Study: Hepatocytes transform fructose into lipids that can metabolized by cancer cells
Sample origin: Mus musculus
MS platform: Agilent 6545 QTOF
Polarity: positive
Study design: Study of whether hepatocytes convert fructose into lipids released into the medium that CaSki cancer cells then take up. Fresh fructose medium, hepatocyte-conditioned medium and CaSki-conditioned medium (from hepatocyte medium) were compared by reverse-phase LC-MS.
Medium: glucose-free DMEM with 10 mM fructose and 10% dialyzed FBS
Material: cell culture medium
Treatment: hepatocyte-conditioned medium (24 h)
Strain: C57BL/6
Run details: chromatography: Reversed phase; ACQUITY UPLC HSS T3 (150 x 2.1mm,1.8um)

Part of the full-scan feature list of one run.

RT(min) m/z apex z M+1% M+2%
21.16 663.5 3.0e2 - - -
21.17 284.3 2.4e2 - - -
21.18 892.5 3.3e2 - - -
21.24 980.6 2.2e2 - - -
21.26 820.6 5.0e2 - - -
21.30 369.4 5.3e2 - - -
21.30 766.6 4.8e2 - - -
21.30 698.6 3.6e2 - - -
21.31 701.5 4.8e2 - - -
21.31 304.3 2.6e2 - - -
21.33 766.7 4.3e2 1 65 -
21.33 663.5 3.5e2 - - -
21.34 821.6 4.0e2 - - -
21.34 748.5 3.4e2 - - -
21.36 716.4 4.6e2 - - -
21.38 220.9 4.3e2 - - -
21.38 936.6 3.4e2 - - -
21.39 765.6 5.3e2 - - -
21.45 284.3 3.3e2 - - -
21.50 678.5 3.1e2 - - -
21.52 220.9 3.1e2 - - -
21.54 760.5 4.1e2 - - -
21.55 748.5 3.1e2 - - -
21.59 722.5 2.8e2 - - -
21.59 672.4 2.9e2 - - -
21.62 716.4 3.6e2 - - -
21.62 672.6 2.8e2 - - -
21.64 792.6 2.5e2 - - -
21.74 748.5 3.4e2 - - -
21.76 216.9 4.6e2 - - -
21.98 660.5 5.4e2 - - -
21.98 892.5 3.6e2 - - -
21.99 383.3 5.5e2 - - -
22.06 216.9 4.0e2 - - -
22.07 440.4 2.7e2 - - -
22.16 700.4 3.1e2 - - -
22.17 716.4 3.6e2 - - -
22.18 738.7 4.2e2 - - -
22.20 725.7 4.9e2 - - -
22.20 659.5 4.8e2 - - -
22.21 369.4 4.4e2 - - -
22.21 892.5 4.1e2 - - -
22.23 304.3 3.9e2 - - -
22.23 440.4 3.3e2 - - -
22.27 216.9 3.8e2 - - -
22.29 773.6 3.8e2 - - -
22.32 774.6 2.8e2 - - -
22.37 936.6 3.2e2 - - -
22.38 304.3 3.1e2 - - -
22.41 501.4 2.8e2 - - -
22.42 288.9 2.9e2 - - -
22.45 788.5 2.4e2 - - -
22.47 936.6 3.3e2 - - -
22.48 757.6 4.1e2 - - -
22.49 1010.3 3.9e2 - - -
22.50 295.2 3.8e2 - - -
22.51 738.7 3.4e2 - - -
22.52 980.3 5.8e2 - - -
22.52 892.5 3.6e2 - - -
22.52 672.4 2.6e2 - - -
22.58 369.4 5.5e2 - - -
22.58 288.9 2.7e2 - - -
22.61 716.4 4.2e2 - - -
22.71 284.3 3.1e2 - - -
22.72 216.9 3.4e2 - - -
22.79 227.0 3.2e2 - - -
22.80 297.2 5.0e2 - - -
22.80 288.9 3.8e2 - - -
22.80 936.6 3.1e2 - - -
22.81 369.4 4.9e2 - - -
22.83 440.4 3.4e2 - - -
22.86 225.2 3.8e2 - - -
22.87 1055.3 5.1e2 - - -
22.88 752.7 5.1e2 - - -
22.88 1054.3 4.0e2 - - -
22.93 812.6 3.6e2 - - -
22.99 284.3 3.5e2 - - -
23.00 792.6 3.7e2 - - -
23.00 367.3 3.2e2 - - -
23.02 225.2 4.4e2 - - -
23.03 487.4 3.0e2 - - -
23.09 515.4 4.2e2 - - -
23.09 216.9 3.0e2 - - -
23.09 672.4 2.5e2 - - -
23.10 227.0 3.7e2 - - -
23.11 908.6 2.4e2 - - -
23.12 918.7 3.1e2 - - -
23.15 925.7 4.0e2 - - -
23.15 920.8 5.8e2 1 59 -
23.15 1128.3 3.5e2 - - -
23.16 1155.3 5.6e2 1 106 -
23.17 1129.3 4.2e2 1 87 -
23.17 766.7 3.8e2 - - -
23.18 748.5 3.8e2 - - -
23.19 1131.3 2.7e2 - - -
23.20 687.6 5.7e2 - - -
23.20 369.4 4.0e2 - - -
23.24 700.6 4.3e2 - - -
23.24 770.7 4.0e2 - - -
23.24 257.1 2.7e2 - - -
